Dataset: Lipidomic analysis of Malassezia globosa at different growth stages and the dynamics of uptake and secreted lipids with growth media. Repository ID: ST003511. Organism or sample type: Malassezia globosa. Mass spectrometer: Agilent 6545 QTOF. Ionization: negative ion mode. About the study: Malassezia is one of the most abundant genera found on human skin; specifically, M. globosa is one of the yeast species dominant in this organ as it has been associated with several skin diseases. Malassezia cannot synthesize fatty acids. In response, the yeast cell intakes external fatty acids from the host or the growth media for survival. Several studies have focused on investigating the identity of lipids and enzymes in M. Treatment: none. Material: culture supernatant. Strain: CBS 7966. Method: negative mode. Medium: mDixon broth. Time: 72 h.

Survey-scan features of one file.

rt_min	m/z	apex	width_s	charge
1.38	519.331	1.8e3	4	-
1.38	744.490	1.3e3	2	1
1.38	354.229	1.1e3	4	-
1.39	213.149	1.6e3	3	-
1.39	475.324	1.3e3	3	-
1.39	517.292	1.0e3	4	-
1.39	195.139	1.0e3	3	-
1.39	595.151	9.3e2	6	-
1.39	119.025	1.3e3	5	-
1.40	481.281	1.2e3	3	-
1.41	493.319	1.5e3	3	-
1.41	221.801	1.0e3	6	-
1.42	449.292	1.2e3	3	-
1.42	463.272	2.2e3	5	1
1.42	109.041	2.1e3	8	-
1.43	105.017	1.2e3	2	-
1.44	114.936	1.1e3	3	-
1.45	127.897	9.2e2	4	-
1.45	203.016	1.1e3	7	-
1.45	201.022	9.5e2	3	-
1.46	436.308	2.4e3	4	-
1.46	389.271	1.8e3	3	-
1.46	479.286	9.5e2	2	-
1.46	490.355	9.3e2	5	-
1.46	509.276	1.6e3	4	1
1.46	116.025	1.2e3	10	-
1.46	497.350	9.6e2	4	-
1.48	363.254	1.0e3	3	-
1.49	157.872	9.8e2	7	-
1.50	854.580	1.2e3	3	1
1.50	155.874	1.3e3	4	-
1.51	982.989	1.8e3	4	-
1.51	180.923	1.1e3	2	-
1.52	303.162	1.6e3	2	-
1.52	596.118	1.5e3	5	-
1.52	163.908	9.2e2	3	-
1.53	598.116	1.4e3	5	-
1.54	134.037	2.0e3	4	-
1.54	606.328	1.6e3	3	1
1.54	121.030	1.5e3	4	-
1.54	337.207	1.3e3	3	-
1.54	723.415	1.3e3	2	-
1.54	1186.151	2.5e3	3	1
1.54	745.441	2.1e3	2	1
1.54	287.224	1.9e3	2	-
1.54	139.007	1.9e3	4	-
1.54	478.287	1.9e3	3	-
1.54	550.290	1.7e3	3	-
1.54	127.113	1.6e3	2	-
1.54	911.600	1.4e3	2	1
1.54	909.515	1.3e3	3	-
1.54	528.311	1.2e3	3	-
1.54	985.675	1.2e3	2	1
1.54	482.325	1.1e3	3	-
1.54	266.183	1.1e3	2	-
1.54	548.291	1.1e3	3	-
1.54	571.290	1.1e3	3	-
1.54	951.600	1.0e3	2	-
1.54	769.493	9.4e2	1	1
1.55	843.563	2.1e3	3	1
1.55	761.471	2.0e3	3	1
1.55	421.228	1.9e3	2	-
1.55	551.284	1.8e3	4	1
1.55	533.175	1.3e3	3	-
1.55	363.047	1.3e3	2	-
1.55	968.563	1.3e3	2	-
1.55	714.464	1.2e3	2	-
1.55	309.175	1.2e3	3	-
1.55	122.036	1.0e3	5	-
1.55	535.174	1.0e3	3	-
1.55	950.596	9.4e2	3	-
1.55	538.353	9.3e2	3	-
1.55	132.020	9.3e2	9	-
1.55	523.292	2.3e3	3	1
1.55	747.452	2.0e3	3	1
1.55	550.281	1.8e3	4	-
1.55	775.484	1.5e3	3	1
1.55	520.292	1.4e3	3	-
1.55	522.294	1.2e3	4	-
1.55	507.279	1.2e3	3	-
1.55	365.045	1.0e3	2	-
1.56	503.264	1.9e3	4	-
1.56	293.179	1.8e3	4	-
1.56	297.154	1.7e3	4	1
1.56	157.016	1.5e3	2	-
1.56	521.297	1.3e3	3	-
1.56	542.278	1.2e3	3	-
1.56	575.290	1.1e3	3	-
1.56	520.253	9.8e2	4	-
1.56	340.204	1.2e3	4	-
1.57	311.223	1.2e3	6	-
1.59	377.271	1.8e3	3	-
1.59	378.273	9.2e2	2	-
1.60	155.874	1.4e3	4	-
1.62	106.041	9.5e2	3	-
1.62	223.798	1.7e3	5	-
1.63	447.314	9.7e2	4	-
1.64	450.296	9.4e2	3	-
1.66	225.796	1.2e3	9	-
1.67	450.331	1.0e3	3	-
1.67	449.329	1.9e3	4	-
1.68	1053.868	1.0e3	7	-
1.69	172.830	2.4e3	21	-
1.69	169.834	1.9e3	11	-
1.70	221.025	1.0e3	7	-
1.70	202.019	1.5e3	10	-
1.70	179.014	1.3e3	2	-
1.71	1055.865	1.1e3	9	-
1.73	130.996	9.8e2	2	-
1.74	167.836	1.7e3	14	-
1.74	248.024	9.8e2	6	-
1.74	132.013	1.6e3	15	-
1.75	255.234	1.0e3	6	-
1.76	177.017	1.1e3	6	-
1.76	146.965	1.0e3	10	-
1.79	497.314	2.1e3	3	1
1.79	239.167	9.4e2	2	-
1.79	203.017	1.7e3	15	-
1.79	607.350	1.1e3	4	1
1.83	161.004	9.3e2	4	-
1.86	434.297	1.1e3	2	-
1.86	551.284	9.9e2	2	-
1.86	481.299	2.5e3	3	-
1.87	805.561	2.1e3	3	1
1.87	479.301	1.9e3	3	1
1.87	339.201	1.8e3	3	-
1.87	182.988	9.4e2	10	-
1.87	305.105	1.7e3	2	-
1.87	427.263	1.5e3	3	1
1.88	107.025	2.1e3	4	-
1.88	315.255	1.3e3	5	-
1.88	552.129	1.3e3	3	1
1.88	542.298	1.1e3	2	-
1.89	265.148	1.6e3	3	-
1.89	449.329	1.4e3	7	-
1.90	109.041	2.0e3	2	-
1.90	121.041	9.3e2	7	-
1.92	447.313	2.1e3	5	-
1.93	175.023	9.4e2	8	-
1.93	203.017	1.2e3	4	-
1.94	171.832	1.3e3	6	-
1.96	114.936	1.0e3	3	-
1.96	221.800	1.4e3	2	-
1.97	202.020	1.0e3	6	-
2.00	449.245	1.6e3	2	-
2.00	476.264	1.5e3	2	-
2.00	130.041	1.0e3	2	-
2.00	525.154	1.0e3	6	-
2.01	218.931	1.0e3	4	-
2.01	298.157	1.5e3	4	-
2.01	526.302	1.4e3	4	-
2.01	881.580	1.3e3	4	-
2.01	1628.094	1.2e3	4	1
2.01	469.286	1.1e3	4	-
2.01	849.571	1.1e3	4	-
2.01	832.563	9.8e2	3	-
2.02	303.201	2.1e3	4	-
2.02	1219.835	1.7e3	5	-
2.02	532.297	1.6e3	4	-
2.02	509.290	1.5e3	4	1
2.02	689.447	1.5e3	4	-
2.02	555.297	1.4e3	4	-
2.02	339.236	1.1e3	5	-
2.02	841.621	1.1e3	3	1
2.02	553.299	1.7e3	3	-
2.02	713.519	1.6e3	3	1
2.02	1210.859	1.5e3	2	-
2.02	850.573	1.4e3	3	-
2.02	799.574	1.2e3	4	-
2.02	499.292	1.2e3	3	-
2.02	835.573	1.2e3	3	1
2.02	1245.832	1.2e3	3	1
2.02	381.248	1.1e3	6	-
2.02	473.269	1.1e3	6	-
2.02	514.328	1.1e3	4	-
2.02	134.036	1.0e3	3	-
2.02	524.291	9.6e2	4	-
2.02	521.293	9.3e2	4	-
2.03	853.579	2.3e3	3	1
2.03	1182.862	2.2e3	3	-
2.03	498.290	2.2e3	5	-
2.03	1253.863	2.1e3	3	1
2.03	508.294	2.0e3	4	-
2.03	321.212	1.8e3	6	-
2.03	577.302	1.5e3	4	-
2.03	477.306	1.4e3	6	-
2.03	542.297	1.3e3	7	-
2.03	548.308	1.1e3	3	-
2.03	529.300	1.1e3	2	-
2.03	461.290	1.0e3	4	-
2.03	791.566	2.4e3	3	1
2.03	851.570	2.4e3	4	-
2.03	533.293	2.2e3	4	1
2.03	525.287	1.8e3	3	-
2.03	477.285	1.6e3	4	-
2.03	462.292	1.5e3	4	-
2.03	831.560	1.4e3	3	-
2.03	527.300	1.4e3	5	-
2.03	667.463	1.3e3	4	-
2.03	123.012	1.2e3	4	-
2.03	130.997	1.2e3	3	-
2.03	425.259	1.2e3	5	-
2.03	705.467	1.1e3	4	-
2.04	478.303	2.1e3	6	-
2.04	826.590	2.1e3	3	-
2.04	1213.819	2.0e3	5	1
2.04	448.308	1.6e3	3	-
2.04	549.301	1.5e3	5	-
2.04	880.582	1.5e3	4	-
2.04	1220.838	1.4e3	4	-
2.04	1252.866	1.4e3	3	-
2.04	491.211	1.4e3	4	-
2.04	554.301	1.4e3	3	-
2.04	879.582	1.4e3	4	-
2.04	541.300	1.1e3	6	-
2.04	1209.858	1.1e3	3	-
2.04	239.096	9.8e2	4	-
2.04	488.307	9.4e2	3	-
2.05	476.302	2.5e3	4	-
2.05	497.293	1.4e3	4	-
2.05	470.275	1.2e3	4	-
2.05	518.350	2.1e3	2	1
2.05	397.229	2.0e3	5	1
2.05	327.183	1.9e3	4	-
2.05	719.483	1.8e3	4	-
2.05	395.264	1.2e3	5	-
2.05	122.036	1.0e3	7	-
2.05	528.347	9.8e2	5	-
2.06	381.233	2.2e3	5	-
2.06	313.167	1.5e3	5	-
2.06	441.256	1.2e3	5	-
2.06	451.244	9.8e2	2	-
2.06	852.599	2.1e3	1	1
2.06	132.013	1.9e3	6	-
2.06	593.295	1.1e3	7	-
2.06	132.924	9.3e2	9	-
2.08	369.266	1.3e3	3	-
2.08	343.286	1.4e3	4	-
2.08	523.304	9.5e2	3	-
2.11	241.181	1.3e3	2	-
2.12	155.874	1.4e3	5	-
2.13	225.794	9.3e2	3	-
2.15	221.800	1.3e3	5	-
2.15	106.041	1.2e3	2	-
2.16	431.301	2.2e3	7	-
2.16	955.971	1.7e3	6	-
2.16	176.020	1.3e3	3	-
2.17	389.271	1.2e3	2	-
2.17	447.314	2.0e3	4	1
2.18	119.025	1.2e3	5	-
2.19	121.041	1.1e3	1	-
2.20	284.224	1.9e3	4	-
2.20	221.024	1.3e3	2	-
2.22	264.966	1.1e3	4	-
2.22	161.005	9.4e2	4	-
2.23	311.170	1.9e3	6	-
2.23	129.021	1.0e3	5	-
2.25	176.019	1.5e3	3	-
2.26	223.798	2.3e3	6	-
2.26	449.328	1.9e3	3	1
2.26	114.936	1.0e3	4	-
2.26	157.871	1.4e3	8	-
2.28	220.028	1.1e3	8	-
2.31	177.017	1.3e3	4	-
2.31	243.197	1.2e3	5	-
2.33	180.923	9.9e2	4	-
2.35	225.796	1.3e3	8	-
2.35	119.025	1.1e3	3	-
2.36	106.042	9.2e2	1	-
2.37	1055.867	1.2e3	12	-
2.37	157.872	1.1e3	6	-
2.38	167.836	2.1e3	5	-
2.39	1053.869	1.0e3	31	-
2.40	284.269	1.1e3	14	-
2.41	272.231	9.4e2	2	-
2.42	271.229	2.1e3	4	-
2.44	157.015	1.1e3	4	-
2.44	243.198	1.5e3	5	-
2.45	220.028	1.4e3	2	-
2.46	114.936	1.2e3	7	-
2.47	895.606	1.1e3	4	1
2.49	182.988	9.2e2	10	-
2.52	146.966	1.2e3	10	-
2.53	299.223	1.1e3	1	-
2.54	179.014	1.2e3	8	-
2.56	838.585	1.0e3	6	1
2.58	419.282	1.0e3	4	-
2.59	175.004	1.0e3	8	-
2.59	895.608	1.0e3	5	-
2.63	249.021	9.9e2	8	-
2.64	141.020	9.2e2	8	-
2.66	248.025	1.3e3	2	-
2.67	243.197	1.4e3	4	-
2.69	175.022	1.1e3	4	-
2.70	360.256	1.0e3	5	-
2.71	219.029	1.0e3	2	-
2.73	251.202	2.5e3	4	1
2.73	293.213	1.3e3	5	-
2.76	104.997	1.1e3	6	-
2.78	129.021	1.6e3	1	-
2.78	225.796	1.2e3	4	-
2.79	135.006	9.3e2	3	-
2.81	466.290	2.1e3	3	-
2.81	171.832	1.9e3	4	-
2.81	105.017	9.6e2	4	-
2.83	149.005	9.8e2	3	-
2.86	119.025	1.3e3	5	-
2.86	487.269	9.8e2	5	-
2.87	116.025	1.6e3	3	-
2.87	455.257	1.5e3	3	-
2.88	839.570	1.4e3	3	1
2.88	463.289	1.4e3	3	-
2.88	384.255	1.3e3	3	-
2.91	132.013	2.0e3	2	-
2.92	157.015	1.2e3	3	-
2.92	129.021	9.3e2	3	-
2.93	134.036	1.1e3	1	-
2.98	246.027	9.5e2	7	-
3.00	249.021	1.4e3	5	-
3.01	109.041	1.4e3	9	-
3.03	178.018	9.3e2	5	-
3.04	127.897	1.2e3	4	-
3.05	369.277	1.3e3	4	-
3.06	221.024	1.4e3	10	-
3.06	219.030	1.3e3	4	-
3.07	135.005	9.7e2	1	-
3.08	854.581	1.8e3	4	1
3.08	342.266	1.4e3	3	1
3.11	157.872	1.4e3	4	-
3.13	155.874	1.4e3	3	-
3.14	284.269	1.1e3	15	-
3.14	1055.866	1.1e3	18	-
3.15	174.025	9.9e2	8	-
3.18	133.009	2.4e3	17	-
3.18	257.213	1.4e3	6	-
3.20	121.041	9.6e2	2	-
3.22	163.908	1.1e3	4	-
3.22	135.005	1.0e3	3	-
3.25	336.256	2.0e3	2	1
3.28	119.026	1.2e3	7	-
3.28	187.003	9.4e2	29	-
3.29	297.244	1.3e3	5	-
3.29	176.020	1.2e3	2	-
3.30	269.213	1.2e3	5	-
3.30	233.008	1.0e3	2	-
3.32	324.256	2.4e3	4	-
3.33	248.024	1.2e3	2	-
3.35	983.992	1.0e3	7	-
3.35	264.966	9.3e2	5	-
3.37	219.030	1.1e3	2	-
3.38	295.229	1.5e3	5	-
3.39	836.569	1.1e3	4	1
3.42	421.297	1.4e3	4	1
3.43	218.032	1.3e3	5	-
3.43	375.293	9.4e2	3	-
3.49	249.021	1.1e3	6	-
3.50	201.023	1.2e3	4	-
3.51	157.872	9.3e2	6	-
3.52	113.004	1.1e3	3	-
3.53	175.022	1.2e3	10	-
3.54	368.283	1.3e3	3	1
3.54	221.023	9.5e2	3	-
3.55	312.256	9.9e2	5	-
3.55	336.256	2.0e3	5	1
3.56	105.017	1.6e3	4	-
3.57	293.179	9.4e2	4	-
3.60	161.004	1.1e3	8	-
3.61	174.828	1.9e3	11	-
3.62	246.026	1.3e3	3	-
3.62	350.271	1.1e3	3	-
3.65	362.271	2.1e3	4	-
3.68	180.923	1.0e3	4	-
3.68	116.026	1.4e3	4	-
3.70	295.228	1.4e3	5	-
3.73	268.265	1.0e3	4	-
3.73	119.025	1.2e3	6	-
3.74	426.248	1.6e3	4	-
3.74	380.243	1.5e3	4	1
3.74	425.270	1.2e3	3	-
3.74	356.264	2.0e3	3	1
3.74	107.025	1.5e3	2	-
3.75	339.201	2.2e3	4	-
3.75	338.253	1.9e3	4	1
3.75	348.232	1.9e3	3	-
3.75	473.097	1.6e3	4	1
3.75	625.519	2.3e3	3	1
3.75	426.266	1.6e3	4	1
3.75	375.252	1.5e3	4	-
3.75	397.234	1.3e3	5	1
3.75	399.273	1.1e3	5	-
3.75	140.025	9.7e2	3	-
3.76	400.270	2.3e3	4	-
3.77	139.007	1.1e3	4	-
3.77	565.302	1.0e3	3	-
3.78	129.021	9.4e2	4	-
3.81	109.041	1.9e3	8	-
3.81	247.024	1.3e3	5	-
3.83	187.003	1.0e3	6	-
3.83	146.964	1.1e3	1	-
3.85	177.017	1.2e3	4	-
